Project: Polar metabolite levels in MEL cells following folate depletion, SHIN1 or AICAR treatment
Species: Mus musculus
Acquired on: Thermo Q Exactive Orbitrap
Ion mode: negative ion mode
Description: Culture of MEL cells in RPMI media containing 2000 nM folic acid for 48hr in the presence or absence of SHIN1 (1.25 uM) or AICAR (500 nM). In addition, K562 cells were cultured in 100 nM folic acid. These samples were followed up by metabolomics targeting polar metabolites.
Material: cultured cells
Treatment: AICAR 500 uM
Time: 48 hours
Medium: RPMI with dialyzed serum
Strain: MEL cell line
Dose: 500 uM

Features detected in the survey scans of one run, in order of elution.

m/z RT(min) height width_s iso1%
419.046 10.02 2.2e5 14 -
391.033 10.02 1.9e5 7 -
374.086 10.02 1.8e5 9 -
466.100 10.02 1.5e5 14 -
273.025 10.02 1.5e5 20 -
212.020 10.02 1.3e5 23 -
230.030 10.02 1.3e5 14 -
198.040 10.02 1.2e5 36 -
197.009 10.02 1.2e5 14 -
379.032 10.02 1.1e5 9 -
172.010 10.02 1.1e5 9 -
132.038 10.02 9.9e4 11 -
299.052 10.02 9.7e4 11 -
103.999 10.02 9.6e4 64 -
184.025 10.02 8.6e4 16 -
188.056 10.02 8.5e4 9 -
100.988 10.02 7.5e4 16 -
258.061 10.02 7.5e4 43 -
297.036 10.05 9.1e5 16 14
347.122 10.05 5.6e5 14 -
319.076 10.05 4.9e5 11 -
171.006 10.05 4.6e5 11 -
280.056 10.05 3.3e5 9 -
290.051 10.05 3.3e5 25 -
268.030 10.05 2.6e5 20 -
352.069 10.05 2.4e5 11 -
176.028 10.05 2.2e5 23 -
96.977 10.05 2.2e5 48 -
382.080 10.05 2.1e5 14 -
349.057 10.05 1.8e5 11 -
164.062 10.05 1.6e5 18 -
179.019 10.05 1.3e5 30 -
146.017 10.05 1.2e5 11 -
351.102 10.05 1.2e5 16 -
300.072 10.05 1.1e5 27 -
506.172 10.05 1.1e5 8 -
315.056 10.05 8.1e4 9 -
169.014 10.05 7.9e4 18 -
236.077 10.05 7.3e4 9 -
181.014 10.05 7.1e4 16 -
304.067 10.09 1.1e6 16 11
350.053 10.09 6.7e5 11 -
229.035 10.09 5.7e5 41 11
186.038 10.09 4.9e5 20 -
95.980 10.09 3.4e5 309 -
380.064 10.09 2.3e5 14 -
491.096 10.09 2.3e5 9 -
282.083 10.09 2.2e5 9 -
278.050 10.09 2.0e5 14 -
448.103 10.09 1.9e5 14 -
319.031 10.09 1.7e5 14 -
329.120 10.09 1.4e5 9 -
229.011 10.09 1.3e5 11 -
165.053 10.09 1.1e5 18 -
124.988 10.09 1.0e5 46 -
240.014 10.09 9.9e4 16 -
281.248 10.09 9.5e4 50 -
309.046 10.09 9.1e4 23 -
317.062 10.09 9.1e4 16 -
258.025 10.09 7.3e4 11 -
362.072 10.13 1.0e6 16 -
520.121 10.13 6.2e5 14 14
234.025 10.13 4.8e5 14 -
306.046 10.13 4.8e5 16 -
201.004 10.13 4.2e5 16 -
302.051 10.13 3.8e5 16 -
160.025 10.13 3.4e5 16 -
248.077 10.13 3.0e5 11 -
466.002 10.13 2.2e5 16 -
344.026 10.13 2.1e5 11 -
119.035 10.13 1.9e5 30 -
411.068 10.13 1.6e5 16 -
656.110 10.13 1.5e5 9 -
259.022 10.13 1.2e5 9 -
460.073 10.13 1.1e5 14 -
261.061 10.13 1.1e5 9 -
164.065 10.13 9.5e4 16 -
190.053 10.13 8.6e4 14 -
144.975 10.13 7.1e4 9 -
764.088 10.17 7.6e5 11 21
502.118 10.17 7.1e5 11 19
192.990 10.17 6.9e5 14 -
78.959 10.17 5.9e5 14 -
168.024 10.17 4.5e5 14 -
697.103 10.17 4.5e5 11 20
346.055 10.17 4.5e5 14 -
415.032 10.17 3.7e5 16 -
515.066 10.17 2.4e5 13 15
84.265 10.17 2.4e5 11 -
524.100 10.17 2.4e5 16 -
300.048 10.17 2.3e5 23 -
110.024 10.17 2.1e5 41 -
75.016 10.17 2.0e5 9 -
547.092 10.17 1.9e5 14 -
75.014 10.17 1.6e5 11 -
858.188 10.17 1.6e5 11 -
679.174 10.17 1.4e5 14 -
441.029 10.17 1.4e5 14 -
290.967 10.17 1.3e5 14 -
249.061 10.17 1.3e5 11 -
